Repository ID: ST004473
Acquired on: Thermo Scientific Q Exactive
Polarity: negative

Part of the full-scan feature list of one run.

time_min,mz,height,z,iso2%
13.10,566.123,2.4e5,1,-
13.10,343.070,2.0e5,-,-
13.10,134.865,1.9e5,-,-
13.10,320.056,1.8e5,-,-
13.12,613.141,1.3e6,1,-
13.12,568.058,7.9e5,1,-
13.12,189.052,3.5e5,-,-
13.12,132.868,3.4e5,-,-
13.12,570.065,3.4e5,-,-
13.12,587.030,3.1e5,-,-
13.12,132.966,2.8e5,-,-
13.12,247.971,2.8e5,-,-
13.12,156.028,2.5e5,-,-
13.12,99.926,2.4e5,-,-
13.15,115.921,3.0e5,-,-
13.15,145.007,2.6e5,-,-
13.15,432.559,2.5e5,2,-
13.18,354.062,1.5e6,1,-
13.18,252.486,4.5e5,-,-
13.18,505.979,3.4e5,-,-
13.18,135.040,2.6e5,-,-
13.18,447.091,2.0e5,-,-
13.21,378.098,3.6e5,-,-
13.21,131.046,3.5e5,-,-
13.21,248.072,2.2e5,-,-
13.21,343.091,2.1e5,-,-
13.21,261.073,1.8e5,-,-
13.24,186.038,4.9e5,-,-
13.24,610.114,2.9e5,1,-
13.24,195.906,1.9e5,-,-
13.26,194.906,1.2e6,-,-
13.26,146.966,8.0e5,-,-
13.26,236.953,2.7e5,-,-
13.26,78.959,2.7e5,-,-
13.26,235.954,2.5e5,-,-
13.26,104.069,2.0e5,-,-
13.26,278.001,1.9e5,-,-
13.29,338.067,1.2e6,1,-
13.29,103.040,3.5e5,-,-
13.29,261.062,1.9e5,-,-
13.32,171.006,9.3e5,1,16
13.32,140.964,2.6e5,-,-
13.32,141.072,2.1e5,-,-
13.32,292.020,2.0e5,-,-
13.35,323.029,1.0e6,1,-
13.35,333.060,8.5e5,1,-
13.35,78.959,7.7e5,-,-
13.35,289.010,5.5e5,-,-
13.35,205.035,5.4e5,1,-
13.35,585.047,5.4e5,1,-
13.35,296.052,4.9e5,-,-
13.35,300.049,4.3e5,-,-
13.35,236.031,1.8e5,-,-
13.38,110.985,1.4e6,-,-
13.38,535.084,7.9e5,2,-
13.38,169.985,4.4e5,-,-
13.38,166.975,2.6e5,-,-
13.38,214.146,2.0e5,-,-
13.40,75.009,1.2e6,-,-
13.40,540.053,6.2e5,1,-
13.40,318.096,3.7e5,-,-
13.40,237.084,2.2e5,-,-
13.43,242.080,1.6e6,1,-
13.43,132.982,3.3e5,-,-
13.46,275.125,6.8e5,1,-
13.46,275.078,2.5e5,-,-
13.46,287.100,2.2e5,-,-
13.49,445.053,1.3e6,1,-
13.49,273.002,1.3e6,-,-
13.49,402.995,3.4e5,-,-
13.49,187.109,2.8e5,-,-
13.49,117.929,2.7e5,-,-
13.51,671.058,1.6e6,1,22
13.51,639.105,1.5e6,2,-
13.51,742.069,1.1e6,1,7
13.51,633.127,7.7e5,1,7
13.51,335.025,7.3e5,2,-
13.51,158.939,6.5e5,-,-
13.51,689.047,5.4e5,1,49
13.51,668.564,5.0e5,1,-
13.51,667.566,5.0e5,-,-
13.51,306.068,4.4e5,2,-
13.51,344.020,2.8e5,-,-
13.51,650.096,2.6e5,2,-
13.51,336.025,1.8e5,-,-
13.55,481.001,6.7e5,1,44
13.55,541.021,3.2e5,1,57
13.55,586.527,2.1e5,1,-
13.57,265.043,9.1e5,-,-
13.57,174.992,8.5e5,-,-
13.57,201.026,6.1e5,1,19
13.57,259.023,4.9e5,-,-
13.57,362.051,2.9e5,-,-
13.57,262.033,2.2e5,-,-
13.57,401.130,2.1e5,-,-
13.57,263.475,1.9e5,-,-
13.60,527.971,2.9e5,-,-
13.60,587.979,2.6e5,-,-
13.60,293.486,2.1e5,2,-
13.60,466.107,2.0e5,-,-
13.64,194.030,1.1e6,-,-
13.64,239.017,6.8e5,-,-
13.64,111.009,6.7e5,-,-
13.64,252.491,2.9e5,-,-
13.64,209.030,2.4e5,-,-
13.66,187.996,5.1e5,-,-
13.66,96.932,5.0e5,-,-
13.66,482.961,4.7e5,1,-
13.66,125.900,1.8e5,-,-
13.69,184.986,3.2e5,-,-
13.69,194.900,2.9e5,-,-
13.72,277.033,7.3e5,1,-
13.72,603.966,4.7e5,-,-
13.72,88.988,3.2e5,-,-
13.72,523.999,2.1e5,-,-
13.74,96.933,1.0e6,-,-
13.74,132.946,8.2e5,-,-
13.74,97.005,6.6e5,-,-
13.74,78.936,4.9e5,-,-
13.74,254.959,4.6e5,-,-
13.74,178.884,2.9e5,-,-
13.74,98.956,1.8e5,-,-
13.77,314.906,1.5e6,-,-
13.77,412.883,9.7e5,-,-
13.77,451.126,7.4e5,-,-
13.77,488.877,5.8e5,-,-
13.77,510.859,3.6e5,-,-
13.77,334.880,3.4e5,-,-
13.77,512.823,3.3e5,-,-
13.77,521.983,2.0e5,-,-
13.77,294.928,2.0e5,-,-
13.77,608.836,1.9e5,-,-
13.77,610.800,1.9e5,-,-
13.77,140.965,1.9e5,-,-
13.80,413.171,8.3e5,-,-
13.80,158.925,7.9e5,-,-
13.80,353.149,6.2e5,-,-
13.80,159.965,6.2e5,-,-
13.80,197.895,6.0e5,-,-
13.80,198.918,5.8e5,-,-
13.80,78.937,4.8e5,-,-
13.80,195.034,4.4e5,-,-
13.80,80.963,3.0e5,-,-
13.80,134.943,2.6e5,-,-
13.80,549.103,1.9e5,-,-
13.80,296.983,1.8e5,-,-
13.83,78.981,4.8e5,-,-
13.83,194.858,2.8e5,-,-
13.83,198.983,2.7e5,-,-
13.83,78.986,1.8e5,-,-
13.86,195.032,3.5e5,-,-
13.92,106.041,3.7e5,-,-
13.92,141.070,1.9e5,-,-
13.92,98.967,1.8e5,-,-
13.95,134.895,5.6e5,-,-
14.01,211.001,3.2e5,-,-
14.01,244.113,2.2e5,-,-
14.04,140.012,8.7e5,-,-
14.07,423.030,3.7e5,-,-
14.14,97.000,1.4e6,-,-
14.14,126.905,6.0e5,-,-
14.19,97.001,1.0e6,-,-
14.19,74.025,6.1e5,-,-
14.22,97.007,3.3e5,-,-
14.39,96.940,9.3e5,-,-
14.39,97.001,6.7e5,-,-
14.39,140.965,1.8e5,-,-
14.42,378.013,5.0e5,-,-
14.42,324.083,2.8e5,1,-
14.42,475.990,1.9e5,-,-
14.44,218.035,2.8e5,-,-
14.44,362.039,2.6e5,-,-
14.48,244.059,7.5e5,1,-
14.48,182.059,4.0e5,-,-
14.48,242.199,2.4e5,-,-
14.50,337.001,3.8e5,1,38
14.50,425.146,2.7e5,1,-
14.53,122.985,3.7e5,-,-
14.53,169.046,3.5e5,1,-
14.53,96.933,2.7e5,-,-
14.53,241.960,2.6e5,-,-
14.53,140.963,2.0e5,-,-
14.61,97.006,2.6e5,-,-
14.64,97.000,8.0e5,-,-
14.67,115.007,2.4e5,-,-
14.67,141.071,1.9e5,-,-
14.70,96.939,8.2e5,-,-
14.75,125.900,1.8e5,-,-
14.81,96.939,7.4e5,-,-
14.87,97.000,7.6e5,-,-
14.89,74.025,4.9e5,-,-
15.04,97.000,6.4e5,-,-
15.08,106.041,4.2e5,-,-
15.08,96.933,2.1e5,-,-
15.09,97.000,6.1e5,-,-
15.11,96.938,2.3e5,-,-
15.12,112.986,8.0e5,-,-
15.12,97.000,6.1e5,-,-
15.16,96.940,5.3e5,-,-
15.17,74.025,4.5e5,-,-
15.19,96.940,5.1e5,-,-
15.22,74.025,4.2e5,-,-
15.22,119.017,1.4e6,-,-
15.22,96.939,5.6e5,-,-
15.26,74.025,4.2e5,-,-
15.26,96.938,4.2e5,-,-
15.27,96.939,5.9e5,-,-
15.27,97.000,4.8e5,-,-
15.30,97.000,5.6e5,-,-
15.30,143.108,3.9e5,-,-
15.32,101.061,7.0e5,1,-
15.36,97.000,5.6e5,-,-
15.36,141.071,1.8e5,-,-
15.38,96.933,1.8e5,-,-
15.38,74.025,4.2e5,1,-
15.42,97.000,5.7e5,-,-
15.42,134.865,2.9e5,-,-
15.42,96.938,2.4e5,-,-
15.42,141.071,1.9e5,-,-
15.45,132.868,5.0e5,-,-
15.45,235.954,1.9e5,-,-
15.48,96.999,2.3e5,-,-
15.49,96.939,5.7e5,-,-
15.49,74.025,3.9e5,-,-
15.49,106.041,3.6e5,-,-
15.49,140.964,1.9e5,-,-
15.50,97.001,5.2e5,-,-
15.51,74.025,4.2e5,-,-
15.53,96.938,3.2e5,-,-
15.53,96.933,1.9e5,-,-
15.54,97.000,6.0e5,-,-
15.54,141.071,2.0e5,-,-
15.56,194.906,1.0e6,-,-
15.58,74.025,3.7e5,-,-
15.59,125.900,2.3e5,-,-
15.61,97.000,6.5e5,-,-
15.64,134.895,5.1e5,-,-
15.64,96.933,2.4e5,-,-
15.65,74.025,3.9e5,-,-
15.69,96.939,7.3e5,-,-
15.69,97.001,5.5e5,-,-
15.70,97.001,6.8e5,-,-
15.73,74.025,3.9e5,-,-
15.73,96.933,2.6e5,-,-
15.74,125.900,2.2e5,-,-
15.75,96.961,1.0e6,-,-
15.76,141.071,1.8e5,-,-
15.77,97.000,9.4e5,-,-
15.79,96.934,2.7e5,-,-
15.79,97.007,2.5e5,-,-
15.81,96.938,3.7e5,-,-
15.82,74.025,4.2e5,-,-
15.86,96.939,9.1e5,-,-
15.86,97.006,3.1e5,-,-
15.88,96.999,6.2e5,-,-
15.89,74.025,3.9e5,-,-
15.90,96.933,3.1e5,-,-
15.91,97.000,9.4e5,-,-
15.93,74.025,3.8e5,-,-
15.93,194.937,2.8e5,-,-
15.93,96.939,9.8e5,-,-
15.94,96.933,3.1e5,-,-
15.97,254.959,2.0e5,-,-
15.97,106.041,2.0e5,-,-
15.98,74.025,3.6e5,-,-
15.98,412.883,3.2e5,-,-
15.99,292.924,1.1e6,-,-
15.99,96.939,9.8e5,-,-
15.99,96.933,3.3e5,-,-
15.99,74.025,3.8e5,-,-
16.00,97.000,1.0e6,-,-
16.01,96.933,1.9e5,-,-
16.02,101.024,5.5e5,-,-
16.03,98.974,5.4e5,-,-
16.04,98.972,4.1e5,-,-
16.04,97.006,3.3e5,-,-
16.05,74.025,3.7e5,-,-
16.05,97.000,9.8e5,-,-
16.09,74.025,3.7e5,-,-
16.09,123.902,3.1e5,-,-
16.10,334.880,2.7e5,-,-
16.12,96.933,3.2e5,-,-
16.15,96.932,2.3e5,-,-
16.16,97.006,3.2e5,-,-
16.18,96.961,1.2e6,-,-
16.18,96.939,9.6e5,-,-
16.18,227.087,2.0e5,-,-
16.19,74.025,3.8e5,-,-
16.19,105.038,8.5e5,-,-
16.20,197.895,2.6e5,-,-
16.20,97.006,3.0e5,-,-
16.20,96.933,2.7e5,-,-
16.23,96.939,8.6e5,-,-
16.23,96.933,2.9e5,-,-
16.25,74.025,3.8e5,-,-
16.25,96.939,9.1e5,-,-
16.26,97.007,2.9e5,-,-
16.28,74.025,3.6e5,-,-
16.30,96.932,2.8e5,-,-
16.30,97.006,2.7e5,-,-
16.30,222.135,3.3e5,-,-
16.33,97.000,8.7e5,-,-
16.34,74.025,3.5e5,-,-
16.35,96.933,2.7e5,-,-
16.35,254.913,9.0e5,-,-
16.37,97.001,6.7e5,-,-
16.39,97.006,2.5e5,-,-
16.41,97.000,7.8e5,-,-
16.41,96.938,5.2e5,-,-
16.41,96.934,2.2e5,-,-
16.42,97.007,2.3e5,-,-
16.44,96.933,2.4e5,-,-
16.44,97.000,7.4e5,-,-
16.45,97.000,7.3e5,-,-
16.45,74.025,3.3e5,1,-
16.47,96.939,7.5e5,-,-
16.49,74.025,3.3e5,-,-
16.49,97.000,7.3e5,-,-
16.50,101.061,6.0e5,-,-
16.52,314.881,2.8e5,-,-
16.52,96.939,6.8e5,-,-
16.52,74.025,3.4e5,-,-
16.55,97.000,6.9e5,-,-
16.56,96.939,3.9e5,-,-
16.58,97.000,6.7e5,-,-
16.58,96.934,2.1e5,-,-
16.61,97.000,6.7e5,-,-
16.62,96.933,2.2e5,-,-
16.65,96.939,5.1e5,-,-
16.65,274.873,3.2e5,-,-
16.66,120.038,5.7e5,-,-
16.68,96.939,6.4e5,-,-
16.70,74.025,3.0e5,-,-
16.71,156.005,3.2e5,-,-
16.73,97.001,5.2e5,-,-
16.73,76.970,3.3e5,-,-
16.73,252.924,2.6e5,-,-
16.74,195.906,2.4e5,1,-
16.74,97.006,2.0e5,-,-
16.75,194.906,1.5e6,-,-
16.75,96.939,6.1e5,-,-
16.76,120.035,4.9e5,-,-
16.76,96.999,4.8e5,-,-
16.77,156.001,6.9e5,-,-
16.77,272.884,2.7e5,-,-
16.78,270.003,1.9e5,-,-
16.79,74.025,3.4e5,-,-
16.80,97.000,5.7e5,-,-
16.80,115.040,1.1e6,-,-
16.80,141.069,1.8e5,-,-
16.81,156.998,4.8e5,-,-
16.81,95.980,3.7e5,-,-
16.81,96.934,2.0e5,-,-
16.82,140.965,3.4e5,-,-
16.82,96.977,2.7e5,-,-
16.82,106.041,5.4e5,1,-
16.82,235.954,3.4e5,-,-
16.84,76.970,3.3e5,-,-
16.85,140.953,3.5e5,-,-
16.85,143.108,3.3e5,-,-
16.85,141.069,1.0e6,-,-
16.85,100.986,4.8e5,-,-
16.85,116.973,3.9e5,-,-
16.87,92.975,2.1e5,-,-
16.88,100.986,6.3e5,-,-
16.89,117.056,2.1e5,-,-
16.90,96.940,4.4e5,-,-
16.90,83.025,3.5e5,-,-
16.90,276.950,2.6e5,-,-
16.91,116.973,1.0e6,-,-
16.91,298.932,6.3e5,-,-
16.91,220.945,2.9e5,-,-
16.91,76.970,2.8e5,-,-
16.91,228.932,2.7e5,-,-
16.91,134.973,1.8e5,-,-
16.92,120.035,4.9e5,-,-
16.92,96.939,3.9e5,-,-
16.92,176.984,1.6e6,-,-
16.92,100.986,7.7e5,-,-
16.92,162.960,7.1e5,-,-
16.92,188.939,3.1e5,-,-
16.93,126.905,1.6e6,-,-
16.93,270.943,8.2e5,-,-
16.93,258.987,5.9e5,-,-
16.93,144.975,5.1e5,-,-
16.93,262.955,7.6e5,-,-
16.94,302.948,2.5e5,-,-
16.94,299.006,2.4e5,-,-
16.94,116.929,1.4e6,-,-
16.94,106.041,1.1e6,-,-
16.94,158.939,2.9e5,-,-
16.94,117.929,1.8e5,-,-
16.95,75.009,1.1e6,-,-
16.95,140.961,7.7e5,-,-
16.95,154.947,3.3e5,-,-
16.95,103.040,3.2e5,-,-
16.96,172.958,1.4e6,-,-
16.96,310.935,3.5e5,-,-
16.96,392.938,2.6e5,-,-
16.96,96.977,1.9e5,-,-
